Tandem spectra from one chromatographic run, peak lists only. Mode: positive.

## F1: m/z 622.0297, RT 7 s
331.953 29
351.958 20
393.971 36
413.979 25
455.987 28
475.994 35
477.988 48
540.005 93
558.014 26
622.027 100

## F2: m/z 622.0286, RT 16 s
331.953 29
351.959 18
393.971 40
413.979 19
455.987 26
475.991 25
477.989 53
540.005 83
558.019 26
622.029 100

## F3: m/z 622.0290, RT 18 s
289.944 21
331.954 25
393.971 34
415.974 18
455.986 26
475.993 28
477.990 48
540.005 82
558.014 28
622.028 100

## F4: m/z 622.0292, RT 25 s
331.953 24
351.958 17
393.972 31
413.977 19
455.984 22
475.995 26
477.989 41
540.005 82
558.021 24
622.028 100

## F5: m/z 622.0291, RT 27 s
331.954 23
393.970 45
413.976 18
415.974 21
455.987 34
475.993 30
477.989 42
540.005 86
558.018 22
622.027 100

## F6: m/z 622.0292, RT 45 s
331.953 27
351.959 18
393.970 41
413.978 18
455.987 23
475.992 21
477.988 40
540.005 89
558.016 25
622.028 100

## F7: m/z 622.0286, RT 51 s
331.955 21
351.961 18
393.971 40
413.978 22
455.987 27
475.993 34
477.986 47
540.005 70
558.020 23
622.028 100

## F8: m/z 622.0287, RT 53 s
329.957 15
331.953 26
351.960 21
393.970 46
455.986 30
475.995 32
477.990 38
540.005 72
558.016 25
622.028 100

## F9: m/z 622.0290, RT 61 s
331.953 29
351.962 25
393.971 46
413.975 20
455.986 28
475.992 39
477.987 53
540.005 94
558.019 28
622.028 100

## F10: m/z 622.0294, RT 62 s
331.953 26
351.959 16
393.970 43
413.973 21
455.986 31
475.992 33
477.990 46
540.005 100
558.017 32
622.029 97

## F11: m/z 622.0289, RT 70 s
331.953 36
393.971 49
413.977 20
415.970 23
455.985 36
475.990 29
477.987 40
540.004 88
558.015 27
622.029 100

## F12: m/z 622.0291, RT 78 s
331.956 28
351.960 18
393.968 34
413.978 18
455.990 28
475.996 23
477.990 46
540.007 84
558.016 29
622.028 100

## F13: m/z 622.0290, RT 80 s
331.955 21
351.960 15
393.968 37
413.977 21
455.984 26
475.994 23
477.990 41
540.006 82
558.016 23
622.028 100

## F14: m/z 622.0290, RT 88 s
331.953 18
351.960 16
393.971 42
413.978 20
455.986 32
475.995 29
477.990 44
540.005 91
558.018 30
622.029 100

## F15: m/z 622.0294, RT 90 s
331.953 24
351.962 21
393.972 47
413.979 27
455.985 23
475.995 33
477.990 55
540.006 100
558.018 25
622.029 90

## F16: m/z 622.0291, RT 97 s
289.942 21
331.954 29
393.971 30
413.977 19
455.985 22
475.994 32
477.987 39
540.004 87
558.018 26
622.028 100

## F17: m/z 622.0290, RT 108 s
331.954 22
351.959 15
393.970 42
413.979 15
455.986 36
475.990 24
477.989 43
540.005 65
558.019 26
622.029 100

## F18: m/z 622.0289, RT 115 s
331.957 21
351.960 19
393.969 38
415.973 19
455.989 26
475.993 33
477.989 47
540.004 100
558.016 20
622.025 100

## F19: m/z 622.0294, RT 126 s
289.942 18
331.953 23
351.961 16
393.970 41
455.986 27
475.992 31
477.988 34
540.007 78
558.014 25
622.030 100

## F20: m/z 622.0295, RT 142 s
331.955 23
393.968 40
413.978 17
415.974 20
455.989 27
475.995 38
477.988 50
540.006 78
558.014 26
622.028 100

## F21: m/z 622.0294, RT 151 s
331.954 21
351.959 17
393.971 36
413.975 20
455.986 25
475.993 25
477.988 46
540.006 82
558.019 23
622.028 100

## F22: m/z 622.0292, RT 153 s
331.952 29
351.959 23
393.969 40
415.971 20
455.988 24
475.993 29
477.988 42
540.005 76
558.014 22
622.028 100

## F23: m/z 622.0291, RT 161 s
331.954 33
351.959 15
393.971 47
413.978 14
455.986 31
475.991 27
477.989 41
540.006 80
558.012 20
622.028 100

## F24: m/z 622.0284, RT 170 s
289.944 19
331.953 30
393.970 40
413.978 20
455.986 31
475.993 31
477.989 40
540.005 97
558.017 26
622.028 100

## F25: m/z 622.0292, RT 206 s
289.942 17
331.951 25
351.959 18
393.971 36
455.989 26
475.989 28
477.991 42
540.005 72
558.012 21
622.030 100

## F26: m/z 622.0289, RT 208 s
331.955 20
351.959 17
353.956 17
393.969 36
455.988 22
475.996 29
477.990 35
540.005 71
558.019 26
622.027 100

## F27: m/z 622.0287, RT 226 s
331.954 22
393.970 37
413.977 23
415.974 16
455.988 18
475.997 31
477.987 41
540.005 69
558.013 29
622.031 100

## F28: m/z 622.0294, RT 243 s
331.954 30
393.970 34
413.980 22
415.975 19
455.989 34
475.996 36
477.986 43
540.006 78
558.017 28
622.029 100

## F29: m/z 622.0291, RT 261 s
289.943 14
331.954 26
393.971 38
413.978 25
455.985 26
475.992 25
477.988 46
540.003 78
558.015 25
622.029 100

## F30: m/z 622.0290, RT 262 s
289.944 16
331.954 26
393.970 46
413.977 21
455.990 32
475.994 39
477.989 44
540.005 82
558.016 26
622.028 100

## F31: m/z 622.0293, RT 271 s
331.956 30
351.961 19
393.973 41
413.974 25
455.989 26
475.996 22
477.990 35
540.006 77
558.011 31
622.028 100

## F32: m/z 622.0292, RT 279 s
289.947 12
331.954 26
393.970 30
413.977 17
455.990 22
475.990 25
477.989 43
540.005 71
558.016 25
622.027 100

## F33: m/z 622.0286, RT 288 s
331.955 21
351.960 15
393.971 28
413.978 16
455.990 17
475.997 24
477.989 45
540.008 62
558.019 20
622.028 100

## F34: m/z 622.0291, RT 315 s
331.952 32
351.960 16
393.971 47
413.977 19
455.985 24
475.992 33
477.988 43
540.005 72
558.020 29
622.028 100

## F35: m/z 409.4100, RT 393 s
186.221 100
187.224 13
188.229 10

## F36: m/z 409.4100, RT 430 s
120.950 6
128.126 6
129.857 5
130.159 13
138.972 6
186.222 100
187.226 11
210.036 6
313.986 6
392.120 7

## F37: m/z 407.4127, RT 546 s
87.982 6
114.086 6
123.909 5
124.876 6
130.158 20
163.837 6
186.221 100
275.904 7
319.018 9
358.951 10

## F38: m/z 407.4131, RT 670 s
56.949 5
56.951 6
74.923 5
84.938 5
130.158 15
165.206 5
172.042 5
186.221 100
247.717 5
331.017 7

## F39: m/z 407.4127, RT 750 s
69.894 6
130.159 17
176.053 6
186.221 100
201.770 7
203.927 6
364.236 7

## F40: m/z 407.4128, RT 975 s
56.981 7
84.046 7
127.119 8
130.159 13
186.222 100
212.095 6
263.049 7
292.079 6
359.063 6

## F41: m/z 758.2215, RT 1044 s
91.057 37
149.044 18
167.055 50
225.043 24
239.094 27
268.976 10
281.050 11
299.061 100
344.976 23
359.027 55

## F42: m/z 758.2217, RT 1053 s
91.057 50
149.045 17
167.055 60
225.043 27
239.095 34
281.051 10
285.008 14
299.061 100
344.976 27
359.028 52

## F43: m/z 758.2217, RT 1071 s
91.057 49
149.045 18
167.055 61
225.042 24
239.094 29
281.050 10
285.010 13
299.061 100
344.976 29
359.027 58

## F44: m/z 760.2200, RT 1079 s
91.057 73
149.045 26
167.055 69
225.042 24
239.095 35
299.061 100
300.062 35
301.058 50
359.029 45
361.025 36

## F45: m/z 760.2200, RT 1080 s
91.057 74
149.045 27
167.055 84
225.043 37
239.095 37
299.062 100
300.063 42
301.059 52
359.028 43
361.027 32

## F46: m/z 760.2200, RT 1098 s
91.057 71
149.045 21
167.055 68
225.043 29
239.095 37
299.062 100
300.062 37
301.059 56
359.028 37
361.027 32

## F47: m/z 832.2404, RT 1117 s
91.057 36
167.056 56
225.042 37
239.095 64
285.010 34
299.062 100
303.019 22
344.977 24
355.069 35
359.029 38

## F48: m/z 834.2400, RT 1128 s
91.057 57
149.045 28
167.056 70
225.043 44
239.095 76
285.010 41
299.062 100
300.063 33
301.059 46
359.028 39

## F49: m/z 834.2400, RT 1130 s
91.057 58
167.055 67
225.043 36
239.095 72
285.011 31
299.062 100
300.062 33
301.058 31
355.068 29
359.029 38

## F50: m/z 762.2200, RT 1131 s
91.057 91
167.055 79
169.052 27
239.095 37
299.061 75
300.062 53
301.059 100
302.060 27
346.973 30
361.027 56

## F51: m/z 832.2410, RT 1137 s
91.057 35
167.055 48
225.043 28
239.095 59
285.009 34
299.061 100
303.020 23
344.977 24
355.070 35
359.028 43

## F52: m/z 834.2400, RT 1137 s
91.057 42
149.045 32
167.055 73
225.043 41
239.095 65
285.009 37
299.062 100
300.062 46
301.060 40
359.028 37

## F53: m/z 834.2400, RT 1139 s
91.057 72
167.055 86
225.043 42
239.095 67
285.009 45
299.062 100
300.061 48
301.058 46
355.070 29
359.028 35

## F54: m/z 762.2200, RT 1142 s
91.057 100
149.045 28
167.055 87
239.095 35
299.061 81
300.062 48
301.059 95
346.975 31
359.028 28
361.026 55

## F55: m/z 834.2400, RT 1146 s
91.057 54
149.045 29
167.055 66
225.043 33
239.095 63
285.009 30
299.062 100
300.062 31
301.059 45
359.028 38

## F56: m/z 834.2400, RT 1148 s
91.057 59
149.045 27
167.055 66
225.043 30
239.095 67
285.009 42
299.062 100
300.062 32
301.059 42
359.027 33

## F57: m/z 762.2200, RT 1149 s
91.057 100
149.045 31
167.056 73
169.053 33
225.044 30
299.062 65
300.063 52
301.060 96
302.061 31
361.027 44

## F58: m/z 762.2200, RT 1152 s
91.057 100
149.045 28
167.055 75
239.095 30
299.061 69
300.062 50
301.059 90
346.974 28
359.027 27
361.026 56

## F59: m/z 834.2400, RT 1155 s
91.057 47
167.055 70
225.043 34
239.095 65
285.009 27
299.062 100
300.062 33
301.059 37
355.070 28
359.028 35

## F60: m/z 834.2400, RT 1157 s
91.057 63
167.055 82
225.043 42
239.095 77
285.009 39
299.062 100
300.063 39
301.059 51
355.070 30
359.028 37

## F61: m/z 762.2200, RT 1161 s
91.057 100
149.045 29
167.055 71
169.052 33
225.043 28
239.094 31
299.061 67
300.062 51
301.059 97
361.026 57

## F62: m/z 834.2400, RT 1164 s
91.057 62
167.055 78
225.043 34
239.095 81
285.009 36
299.061 100
300.062 35
301.059 41
355.069 29
359.028 33

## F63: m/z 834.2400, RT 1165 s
91.057 58
167.055 78
225.043 44
239.095 78
285.009 39
299.062 100
300.062 42
301.059 45
355.069 31
359.028 37

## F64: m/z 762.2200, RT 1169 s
91.057 100
149.045 27
167.055 73
169.052 28
239.095 30
299.061 72
300.062 54
301.059 94
346.974 28
361.027 47

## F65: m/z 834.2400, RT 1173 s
91.057 56
167.055 74
225.043 30
239.095 65
285.009 34
299.061 100
300.062 30
301.059 36
355.069 25
359.028 31

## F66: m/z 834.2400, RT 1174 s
91.057 64
149.045 26
167.055 70
225.043 41
239.095 74
285.008 32
299.061 100
300.062 38
301.059 40
359.028 37

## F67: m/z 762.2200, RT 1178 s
91.057 100
149.045 28
167.055 73
169.052 33
225.042 29
239.095 30
299.062 70
300.062 49
301.059 96
361.025 54

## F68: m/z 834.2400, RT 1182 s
91.057 62
167.055 87
225.042 38
239.095 80
285.009 41
299.061 100
300.062 41
301.059 44
355.069 31
359.028 40

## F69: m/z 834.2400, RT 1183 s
91.057 65
149.045 28
167.055 73
225.043 39
239.094 65
285.009 34
299.061 100
300.062 38
301.059 39
359.028 31

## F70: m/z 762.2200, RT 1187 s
91.057 96
149.045 33
167.055 89
169.052 31
239.095 33
299.061 74
300.062 52
301.059 100
346.972 32
361.026 53

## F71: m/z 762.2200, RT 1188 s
91.057 93
149.044 32
167.055 79
169.052 32
239.094 36
299.061 73
300.062 54
301.059 100
302.059 29
361.025 48

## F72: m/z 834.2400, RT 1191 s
91.057 62
149.045 28
167.055 73
225.043 38
239.095 74
285.009 35
299.061 100
300.062 39
301.059 44
359.028 32

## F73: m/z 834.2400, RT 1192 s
91.057 65
167.055 70
225.043 34
239.095 66
285.009 36
299.061 100
300.062 40
301.059 46
355.069 27
359.028 34

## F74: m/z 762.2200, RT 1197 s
91.057 100
149.045 31
167.055 84
169.052 33
239.095 33
299.061 67
300.062 54
301.059 90
346.974 32
361.026 53

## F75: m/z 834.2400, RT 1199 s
91.057 64
149.045 28
167.055 75
225.043 38
239.095 74
285.009 40
299.061 100
300.062 35
301.059 44
359.028 33

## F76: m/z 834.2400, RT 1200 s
91.057 66
167.055 80
225.043 38
239.095 73
285.008 38
299.061 100
300.062 39
301.059 46
355.069 28
359.027 33

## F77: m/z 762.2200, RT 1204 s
91.057 97
149.045 31
167.055 80
169.052 29
239.094 37
299.061 78
300.062 52
301.059 100
359.027 28
361.025 56

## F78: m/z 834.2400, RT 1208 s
91.057 61
149.045 29
167.055 83
225.042 37
239.095 75
285.009 37
299.061 100
300.062 40
301.059 47
359.027 36

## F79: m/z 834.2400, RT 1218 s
91.057 65
149.045 32
167.055 74
225.043 35
239.095 75
285.009 37
299.061 100
300.062 41
301.059 43
359.028 37

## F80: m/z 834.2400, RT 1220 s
91.057 63
167.055 71
225.043 36
239.095 74
285.009 37
299.061 100
300.062 34
301.059 41
355.070 25
359.028 32

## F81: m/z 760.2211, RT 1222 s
91.057 88
149.045 38
167.055 68
225.043 34
239.095 37
299.062 100
300.062 52
301.059 36
359.028 43
360.029 31

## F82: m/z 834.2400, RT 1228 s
91.057 56
149.045 28
167.055 71
225.043 38
239.095 69
285.009 38
299.061 100
300.062 42
301.059 38
359.028 35

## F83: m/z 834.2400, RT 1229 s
91.057 58
149.045 28
167.055 72
225.043 38
239.095 63
285.009 33
299.062 100
300.063 43
301.059 36
355.068 27

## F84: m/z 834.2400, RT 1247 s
91.057 71
149.045 37
167.055 71
225.043 41
239.095 74
285.009 37
299.062 100
300.062 48
301.059 46
359.028 31

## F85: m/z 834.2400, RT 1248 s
91.057 65
149.045 38
167.055 70
225.043 38
239.095 72
285.009 38
299.061 100
300.062 46
301.059 41
359.028 33

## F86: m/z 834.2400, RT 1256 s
91.057 65
149.045 37
167.055 72
225.043 41
239.095 73
285.009 39
299.061 100
300.062 48
301.059 39
359.028 31

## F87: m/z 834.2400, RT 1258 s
91.057 62
149.045 35
167.055 73
225.043 39
239.095 73
285.009 40
299.061 100
300.062 52
301.059 41
359.028 32

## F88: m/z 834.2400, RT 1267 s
91.057 62
149.045 38
167.055 69
225.043 39
239.095 71
285.009 39
299.061 100
300.062 49
301.059 38
359.028 30

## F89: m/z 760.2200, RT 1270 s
91.057 89
149.045 37
167.055 72
225.043 34
239.095 39
299.061 100
300.062 53
301.059 38
359.028 42
360.028 30

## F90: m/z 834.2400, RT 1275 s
91.057 63
149.045 33
167.055 70
225.043 39
239.095 72
285.009 39
299.061 100
300.062 47
301.059 38
359.028 30

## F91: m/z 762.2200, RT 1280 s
91.057 100
149.044 32
167.055 89
225.043 34
239.094 36
299.061 75
300.061 57
301.058 86
359.029 31
361.025 57

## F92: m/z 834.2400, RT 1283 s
91.057 62
149.045 35
167.055 69
225.043 38
239.095 72
285.009 37
299.061 100
300.062 47
301.059 38
359.028 32

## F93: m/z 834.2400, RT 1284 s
91.057 63
149.045 37
167.055 73
225.043 42
239.095 76
285.009 40
299.061 100
300.062 51
301.059 39
359.028 31

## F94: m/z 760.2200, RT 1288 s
91.057 87
149.045 35
167.055 71
225.043 34
239.095 37
299.061 100
300.062 53
301.059 38
359.028 41
360.028 30

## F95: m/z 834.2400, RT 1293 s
91.057 64
149.045 37
167.055 68
225.043 39
239.095 72
285.009 39
299.062 100
300.062 49
301.059 41
359.028 33

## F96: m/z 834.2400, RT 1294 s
91.057 68
149.045 38
167.055 74
225.043 41
239.095 75
285.009 39
299.061 100
300.062 49
301.059 41
359.028 32

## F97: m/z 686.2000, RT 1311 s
91.057 100
149.045 22
167.055 50
225.043 40
239.095 41
285.010 18
299.062 26
359.028 72
360.029 43
361.026 77

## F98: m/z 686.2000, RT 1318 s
91.057 100
149.044 19
167.055 50
225.043 36
227.040 16
239.095 38
299.061 25
359.028 68
360.028 38
361.026 74

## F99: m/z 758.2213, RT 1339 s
91.057 44
149.045 21
167.055 53
225.043 26
239.095 32
281.050 10
285.010 10
299.061 100
344.976 27
359.028 52

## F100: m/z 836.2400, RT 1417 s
91.057 89
167.055 100
225.043 37
239.095 77
240.095 37
241.092 48
299.061 96
300.062 70
301.059 99
361.026 48

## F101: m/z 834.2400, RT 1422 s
91.057 66
149.045 35
167.055 66
225.043 40
239.095 69
285.009 39
299.061 100
300.062 49
301.059 43
359.028 30

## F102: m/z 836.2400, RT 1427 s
91.057 83
149.045 40
167.055 84
225.043 38
239.095 75
241.092 54
299.061 91
300.062 67
301.059 100
361.026 40

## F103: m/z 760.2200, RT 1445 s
91.057 81
149.045 34
167.055 69
225.043 34
239.095 35
299.062 100
300.062 55
301.059 36
359.028 40
360.029 30

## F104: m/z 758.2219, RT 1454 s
91.057 47
149.045 22
167.055 52
225.043 28
239.095 31
281.051 10
285.010 12
299.061 100
344.976 26
359.028 53

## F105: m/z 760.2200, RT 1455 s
91.057 83
149.045 36
167.055 70
225.043 33
239.095 39
299.061 100
300.062 53
301.059 38
359.028 41
360.029 29

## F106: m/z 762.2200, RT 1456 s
91.057 99
149.045 30
167.055 76
169.052 31
225.043 34
239.094 34
299.061 72
300.062 49
301.059 100
361.026 51

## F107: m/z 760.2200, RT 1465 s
91.057 89
149.045 38
167.055 69
225.043 34
239.094 38
299.061 100
300.062 53
301.059 41
359.027 41
360.028 31

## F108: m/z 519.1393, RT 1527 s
91.057 21
149.045 15
167.055 41
225.043 10
239.095 10
281.052 10
283.032 12
299.061 100
344.976 29
359.028 8

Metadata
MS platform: LTQ Orbitrap Elite
Run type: blank
Study: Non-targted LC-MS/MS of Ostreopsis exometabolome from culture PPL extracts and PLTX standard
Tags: Ostreopsis, DOM, exometabolome
Repository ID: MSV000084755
